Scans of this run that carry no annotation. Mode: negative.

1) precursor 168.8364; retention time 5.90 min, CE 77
strong (>30%): 168.8366
medium (5-30%): 46.5392 48.4373 55.3978 57.3631 57.6919 58.5826 101.2878 105.0311 107.2897 161.7615

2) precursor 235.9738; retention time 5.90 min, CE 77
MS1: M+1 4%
strong (>30%): 59.0139
medium (5-30%): 59.9677 98.0505 106.9258 160.8107

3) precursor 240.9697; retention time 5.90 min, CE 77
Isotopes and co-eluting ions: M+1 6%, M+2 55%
strong (>30%): 59.0140
medium (5-30%): 50.2209 53.2984 53.4365 70.5984 85.5930 101.5405 107.3573 141.4175

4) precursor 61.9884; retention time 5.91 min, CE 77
strong (>30%): 61.9885
medium (5-30%): 45.9935

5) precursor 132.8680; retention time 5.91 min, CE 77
strong (>30%): 132.8681
weak (<5%): 42.3181 44.6804 52.3342 55.2728 56.3476

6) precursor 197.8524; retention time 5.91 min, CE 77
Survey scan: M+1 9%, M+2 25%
strong (>30%): 61.9885
medium (5-30%): 51.7434 72.4512 182.4855

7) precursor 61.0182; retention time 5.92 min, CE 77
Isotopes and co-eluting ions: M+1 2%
strong (>30%): 61.0182

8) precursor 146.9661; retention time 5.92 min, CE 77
strong (>30%): 61.9885
weak (<5%): 45.9934

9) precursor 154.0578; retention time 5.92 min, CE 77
strong (>30%): 47.9996
medium (5-30%): 114.2668 123.6287

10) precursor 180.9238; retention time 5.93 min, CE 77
strong (>30%): 83.0253
medium (5-30%): 41.0148 102.9644 112.9230 140.9864 180.9245

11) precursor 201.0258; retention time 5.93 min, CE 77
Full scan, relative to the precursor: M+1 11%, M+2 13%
strong (>30%): 59.0139
medium (5-30%): 157.0360 201.0259

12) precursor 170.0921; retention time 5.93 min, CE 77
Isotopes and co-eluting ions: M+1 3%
strong (>30%): 72.0091 153.0657 170.0919
medium (5-30%): 97.0757 109.0758

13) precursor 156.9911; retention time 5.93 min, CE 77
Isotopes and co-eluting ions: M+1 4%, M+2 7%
strong (>30%): 59.0140
medium (5-30%): 61.0566 112.9235
weak (<5%): 66.9981

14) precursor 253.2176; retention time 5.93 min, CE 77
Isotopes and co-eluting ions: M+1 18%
strong (>30%): 253.2177
medium (5-30%): 57.2610

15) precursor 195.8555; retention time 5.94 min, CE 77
strong (>30%): 61.9885
medium (5-30%): 52.8774 84.2878 155.6673 175.2527

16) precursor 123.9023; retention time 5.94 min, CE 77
strong (>30%): 123.9025
medium (5-30%): 62.0754 63.7251 81.4119 110.7758

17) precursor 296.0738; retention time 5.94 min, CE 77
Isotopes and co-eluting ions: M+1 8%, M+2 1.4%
strong (>30%): 61.9885

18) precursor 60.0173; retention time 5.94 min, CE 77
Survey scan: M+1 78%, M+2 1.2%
strong (>30%): 60.0173

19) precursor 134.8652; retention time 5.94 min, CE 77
strong (>30%): 134.8656
weak (<5%): 49.9520

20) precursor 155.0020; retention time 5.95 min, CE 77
strong (>30%): 48.0691 68.2020 89.2061

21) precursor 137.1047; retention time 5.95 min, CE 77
strong (>30%): 137.1047
medium (5-30%): 136.8629
weak (<5%): 137.1486

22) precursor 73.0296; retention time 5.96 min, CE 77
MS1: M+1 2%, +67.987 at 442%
strong (>30%): 73.0297
weak (<5%): 68.2024

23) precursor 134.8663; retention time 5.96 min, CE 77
strong (>30%): 134.8656
weak (<5%): 44.6026 45.9932 74.5414 108.5285 126.6080

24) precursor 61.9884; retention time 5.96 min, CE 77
strong (>30%): 61.9885
medium (5-30%): 45.9936

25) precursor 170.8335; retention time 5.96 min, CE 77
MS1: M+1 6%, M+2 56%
strong (>30%): 170.8331
medium (5-30%): 43.5474 51.6222 64.3784 93.0679 143.2785

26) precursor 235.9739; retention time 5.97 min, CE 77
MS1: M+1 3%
strong (>30%): 59.0140
medium (5-30%): 94.9343 135.1679 192.1822

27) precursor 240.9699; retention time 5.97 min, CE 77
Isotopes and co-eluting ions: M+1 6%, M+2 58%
strong (>30%): 59.0140
medium (5-30%): 59.8908 170.1414

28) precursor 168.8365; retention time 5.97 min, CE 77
strong (>30%): 48.2318 50.3246 53.5341 58.5090 91.8225 122.0129 142.7262 168.8367

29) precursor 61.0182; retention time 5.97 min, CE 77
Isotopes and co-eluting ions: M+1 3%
strong (>30%): 61.0182

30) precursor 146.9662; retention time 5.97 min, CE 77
strong (>30%): 61.9885
weak (<5%): 45.9936

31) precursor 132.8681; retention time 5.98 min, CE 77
strong (>30%): 132.8682
weak (<5%): 49.2965 92.7623

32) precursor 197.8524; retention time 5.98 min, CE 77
strong (>30%): 61.9885
medium (5-30%): 51.6047 63.6960 72.2777 111.6206 112.9663 134.4693 158.1722

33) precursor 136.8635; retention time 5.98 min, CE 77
strong (>30%): 136.8630
medium (5-30%): 54.9143 93.0459 94.9805

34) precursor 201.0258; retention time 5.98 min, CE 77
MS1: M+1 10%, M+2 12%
strong (>30%): 59.0139
medium (5-30%): 157.0360 201.0261

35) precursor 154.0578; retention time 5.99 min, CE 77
strong (>30%): 47.9995
weak (<5%): 41.9952 44.7633 53.0919 55.1046

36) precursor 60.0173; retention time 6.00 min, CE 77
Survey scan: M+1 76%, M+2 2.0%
strong (>30%): 60.0173

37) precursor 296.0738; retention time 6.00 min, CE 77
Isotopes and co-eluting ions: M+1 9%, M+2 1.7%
strong (>30%): 61.9885
medium (5-30%): 56.8337 152.7932 159.2175 256.4178

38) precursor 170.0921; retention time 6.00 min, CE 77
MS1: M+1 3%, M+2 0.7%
strong (>30%): 72.0092 153.0655 170.0918
medium (5-30%): 109.0759 124.0705

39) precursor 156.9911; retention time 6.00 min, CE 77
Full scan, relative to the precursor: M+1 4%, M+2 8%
strong (>30%): 59.0139
medium (5-30%): 83.6156 123.2599
weak (<5%): 53.0586

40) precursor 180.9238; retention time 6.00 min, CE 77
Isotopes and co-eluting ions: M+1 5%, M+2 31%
strong (>30%): 83.0252
medium (5-30%): 124.4564

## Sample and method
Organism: Escherichia coli
Acquired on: Thermo Orbitrap Exploris 240
This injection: strain: clinical isolate; material: bacterial cell pellet; dose: 4x MIC; time: 4 h
Project: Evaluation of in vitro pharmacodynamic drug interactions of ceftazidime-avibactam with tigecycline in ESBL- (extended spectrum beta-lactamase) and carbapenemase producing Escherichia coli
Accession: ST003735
